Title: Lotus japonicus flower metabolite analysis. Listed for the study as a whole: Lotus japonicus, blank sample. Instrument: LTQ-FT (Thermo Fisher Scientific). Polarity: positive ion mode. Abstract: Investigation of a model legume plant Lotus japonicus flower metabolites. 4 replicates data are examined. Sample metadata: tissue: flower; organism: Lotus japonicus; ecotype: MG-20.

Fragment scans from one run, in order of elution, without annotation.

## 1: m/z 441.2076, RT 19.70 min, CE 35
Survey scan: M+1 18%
mz,intensity
144.9592,3
163.0209,9
262.1851,11
270.9716,3
289.0023,5
324.8540,100
423.0729,4
423.9626,22

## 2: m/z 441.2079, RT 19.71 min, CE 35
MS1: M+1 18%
mz,intensity
145.0259,4
163.0902,7
262.1750,12
271.0388,3
288.8835,6
324.9051,100
326.0039,3
423.9091,26

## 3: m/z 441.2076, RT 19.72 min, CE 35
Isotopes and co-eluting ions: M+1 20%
mz,intensity
144.9612,4
162.9996,9
262.1736,9
270.9906,4
288.7757,5
324.9304,100
326.0262,4
423.0551,6
423.9536,23

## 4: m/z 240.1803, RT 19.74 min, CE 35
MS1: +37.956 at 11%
mz,intensity
195.1142,100
196.1740,7

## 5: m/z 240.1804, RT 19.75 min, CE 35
mz,intensity
195.1195,100
196.1408,7

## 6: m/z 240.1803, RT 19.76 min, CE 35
mz,intensity
195.1010,100
196.2029,7

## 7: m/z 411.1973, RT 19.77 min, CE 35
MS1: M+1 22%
mz,intensity
162.9203,4
217.1063,2
232.0766,12
241.0144,3
259.1447,11
262.1562,4
276.9408,8
279.2135,5
294.9371,57
295.9954,3
366.0479,4
394.1483,100
395.1716,8

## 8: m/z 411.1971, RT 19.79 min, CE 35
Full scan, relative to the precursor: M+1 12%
mz,intensity
163.0396,4
216.9964,4
232.1623,11
240.9047,3
258.8703,15
262.1585,4
276.8707,8
279.1730,4
294.9358,55
295.9999,3
366.1062,5
394.1271,100
395.1747,10

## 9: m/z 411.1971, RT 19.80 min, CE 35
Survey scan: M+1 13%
mz,intensity
150.1445,2
162.9814,4
217.0583,4
232.0671,11
241.0071,3
258.8923,17
262.1078,5
276.8615,10
279.1170,3
294.9472,58
295.9319,4
366.0860,5
394.1324,100
395.2699,10

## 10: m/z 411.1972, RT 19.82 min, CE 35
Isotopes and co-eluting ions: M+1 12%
mz,intensity
163.0222,4
216.9569,4
232.2115,10
240.9743,4
258.9483,15
262.0824,6
276.8609,7
279.2679,4
294.9321,57
295.9886,3
366.0921,4
394.0644,100
395.1728,9

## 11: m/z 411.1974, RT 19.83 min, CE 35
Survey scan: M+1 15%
mz,intensity
145.1073,2
150.1364,2
163.0441,4
216.9988,4
232.1032,11
241.2186,2
258.8907,15
262.1353,5
276.8848,8
279.0823,4
294.9278,55
296.0173,4
366.1406,4
394.0874,100
395.2007,10

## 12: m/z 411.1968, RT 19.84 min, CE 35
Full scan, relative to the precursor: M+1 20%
mz,intensity
145.0999,2
162.9981,4
217.0027,4
232.2211,11
240.9234,3
258.8780,16
262.2572,3
276.9988,7
279.1853,3
294.9196,56
296.0459,3
366.1074,5
394.0542,100
395.1528,11

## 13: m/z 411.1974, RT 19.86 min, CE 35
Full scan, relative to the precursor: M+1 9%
mz,intensity
145.0948,3
163.0610,4
216.9079,4
232.1133,12
241.0181,3
258.9233,18
262.2552,5
276.8574,8
279.0742,4
294.9509,69
296.0546,4
366.0954,5
377.1176,3
392.9730,6
394.1294,100
395.2918,11

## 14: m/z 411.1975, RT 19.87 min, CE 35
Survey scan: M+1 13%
mz,intensity
150.1407,2
163.0498,4
216.9506,3
232.1128,14
241.0279,3
258.8353,15
262.1394,5
276.8986,10
279.1054,4
294.9175,58
296.0909,4
366.1286,5
377.1668,4
394.0724,100
395.1743,14

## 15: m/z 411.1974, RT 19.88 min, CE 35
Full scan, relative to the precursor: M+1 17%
mz,intensity
163.0323,4
216.9835,3
232.0958,13
241.0016,3
258.8428,16
262.1945,4
276.8730,8
279.1395,5
294.8773,59
296.0287,3
366.2684,4
377.1845,5
392.3235,3
394.0778,100
395.2166,10

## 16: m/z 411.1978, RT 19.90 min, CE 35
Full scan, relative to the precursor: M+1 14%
mz,intensity
150.1501,2
163.0079,4
216.9590,4
232.1628,13
240.9416,4
258.8912,15
262.2560,5
276.9560,9
279.0897,5
280.1647,2
294.9330,70
295.9701,5
298.0880,3
357.8676,2
366.1216,8
377.0972,6
393.1981,13
394.1944,100
395.2429,10

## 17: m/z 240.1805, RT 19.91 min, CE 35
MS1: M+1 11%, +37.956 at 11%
mz,intensity
195.0807,100
196.0938,7

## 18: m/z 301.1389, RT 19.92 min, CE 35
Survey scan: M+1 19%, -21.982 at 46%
mz,intensity
134.1637,15
140.1257,8
185.1842,16
187.2010,44
201.0570,21
203.0867,10
204.1539,22
205.0621,10
211.1501,25
213.2399,44
219.1247,49
236.8383,29
239.0450,8
241.0538,9
251.1752,11
255.0961,40
256.1143,11
259.0220,39
272.0877,15
273.1116,12
282.1579,87
283.1728,100
284.1497,31
286.0212,18
287.9645,10
289.3503,8
290.9844,9
292.1455,9

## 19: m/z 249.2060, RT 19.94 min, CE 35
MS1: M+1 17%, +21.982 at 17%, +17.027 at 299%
mz,intensity
100.9630,6
115.0457,32
117.0757,12
173.0114,100
174.2062,5
175.1503,5
230.2586,3
231.1516,5

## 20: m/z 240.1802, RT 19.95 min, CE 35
mz,intensity
195.1431,100
196.2070,8

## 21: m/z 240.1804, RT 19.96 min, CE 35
mz,intensity
195.1030,100
196.1941,7

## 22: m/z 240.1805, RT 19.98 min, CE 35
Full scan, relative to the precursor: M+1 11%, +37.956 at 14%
mz,intensity
195.1121,100
196.1153,7

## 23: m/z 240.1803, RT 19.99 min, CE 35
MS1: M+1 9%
mz,intensity
195.0942,100
196.1392,8

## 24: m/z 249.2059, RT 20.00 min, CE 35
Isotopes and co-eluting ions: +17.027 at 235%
mz,intensity
114.9781,33
117.0443,11
173.0300,100
174.0108,5
175.0544,6
230.1294,3
231.1289,5

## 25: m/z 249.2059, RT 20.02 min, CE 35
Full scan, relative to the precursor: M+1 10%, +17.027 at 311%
mz,intensity
101.0732,6
114.9734,35
117.1170,12
173.0076,100
174.1516,4
175.0620,6
230.1866,4
231.1120,5

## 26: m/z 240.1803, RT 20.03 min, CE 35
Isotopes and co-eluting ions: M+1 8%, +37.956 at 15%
mz,intensity
195.1139,100
196.0879,6

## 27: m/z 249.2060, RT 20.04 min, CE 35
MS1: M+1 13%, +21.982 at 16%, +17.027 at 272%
mz,intensity
101.0134,6
114.9932,34
116.0596,2
117.0208,10
132.9641,2
172.9908,100
174.1271,6
175.0385,4
231.1321,5

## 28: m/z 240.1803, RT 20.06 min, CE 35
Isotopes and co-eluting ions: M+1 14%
mz,intensity
195.0824,100
196.2056,7

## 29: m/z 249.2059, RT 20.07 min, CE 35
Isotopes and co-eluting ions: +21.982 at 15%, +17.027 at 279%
mz,intensity
101.0931,7
115.1071,33
117.0715,13
173.0413,100
174.1485,4
174.9717,6
230.0956,3
230.9717,5

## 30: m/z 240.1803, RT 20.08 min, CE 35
mz,intensity
195.1095,100
196.1364,7

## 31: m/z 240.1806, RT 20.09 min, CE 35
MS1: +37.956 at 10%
mz,intensity
195.1010,100
196.1972,7

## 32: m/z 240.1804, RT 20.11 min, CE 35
mz,intensity
195.0901,100
196.1948,7

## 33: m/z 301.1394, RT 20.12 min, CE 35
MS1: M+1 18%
mz,intensity
143.1402,5
181.0869,16
183.0787,9
185.1673,6
201.1112,8
203.0934,10
204.0573,66
205.0550,16
211.1736,33
212.1967,5
213.2117,12
219.0089,40
222.9298,5
237.2884,9
242.1921,5
243.2479,6
244.1100,9
245.1346,5
249.1825,5
254.2312,5
255.2284,31
256.1622,5
259.0822,22
272.9828,5
282.1556,87
283.1257,100
284.1404,25
285.2409,7

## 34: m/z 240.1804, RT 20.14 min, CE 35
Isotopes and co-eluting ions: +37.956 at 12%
mz,intensity
195.1131,100
196.2171,7

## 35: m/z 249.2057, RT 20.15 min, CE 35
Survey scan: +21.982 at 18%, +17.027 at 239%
mz,intensity
101.0762,6
114.9878,31
117.0299,12
172.9853,100
173.9438,4
175.0330,6
230.1520,2
231.1098,4

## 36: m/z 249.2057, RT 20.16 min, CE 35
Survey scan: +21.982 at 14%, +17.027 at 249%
mz,intensity
101.0997,6
115.0094,31
117.1532,12
173.0199,100
175.1996,5
230.2922,4
231.1152,5

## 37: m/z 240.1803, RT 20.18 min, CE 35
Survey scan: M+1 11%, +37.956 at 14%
mz,intensity
195.1417,100
196.2380,6

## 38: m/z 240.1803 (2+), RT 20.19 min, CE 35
mz,intensity
195.0861,100
196.1860,8

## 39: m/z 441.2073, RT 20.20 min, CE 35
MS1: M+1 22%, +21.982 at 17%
mz,intensity
279.1759,3
424.1461,100

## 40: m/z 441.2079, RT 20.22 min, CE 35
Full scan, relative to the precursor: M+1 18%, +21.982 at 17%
mz,intensity
180.1527,3
279.0746,3
424.1255,100

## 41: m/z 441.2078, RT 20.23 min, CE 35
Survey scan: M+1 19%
mz,intensity
180.0181,2
279.1442,3
424.1278,100

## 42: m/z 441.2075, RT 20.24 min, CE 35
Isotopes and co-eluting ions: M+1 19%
mz,intensity
180.0705,2
279.1599,3
424.1351,100

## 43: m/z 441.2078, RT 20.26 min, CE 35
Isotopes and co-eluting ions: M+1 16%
mz,intensity
180.1670,2
279.2105,3
424.1177,100

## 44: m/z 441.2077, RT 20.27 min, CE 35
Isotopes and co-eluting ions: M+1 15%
mz,intensity
180.1480,3
279.1943,3
424.1711,100

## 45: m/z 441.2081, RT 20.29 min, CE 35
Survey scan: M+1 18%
mz,intensity
180.0468,3
279.2287,3
424.1128,100

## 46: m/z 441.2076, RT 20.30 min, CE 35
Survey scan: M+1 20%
mz,intensity
180.1398,3
279.0958,3
424.1684,100

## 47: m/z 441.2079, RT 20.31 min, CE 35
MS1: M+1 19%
mz,intensity
180.0819,2
279.2161,3
424.1258,100

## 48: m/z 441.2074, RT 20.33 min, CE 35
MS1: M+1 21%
mz,intensity
180.0995,3
279.1169,3
424.1397,100

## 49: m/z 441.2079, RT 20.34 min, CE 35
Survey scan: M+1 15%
mz,intensity
180.1682,2
279.2221,3
424.2005,100

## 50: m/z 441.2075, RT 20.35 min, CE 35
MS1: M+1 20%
mz,intensity
180.1121,2
279.2201,3
424.1879,100

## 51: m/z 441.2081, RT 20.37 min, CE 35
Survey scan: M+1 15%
mz,intensity
180.1100,3
279.0578,3
424.1618,100
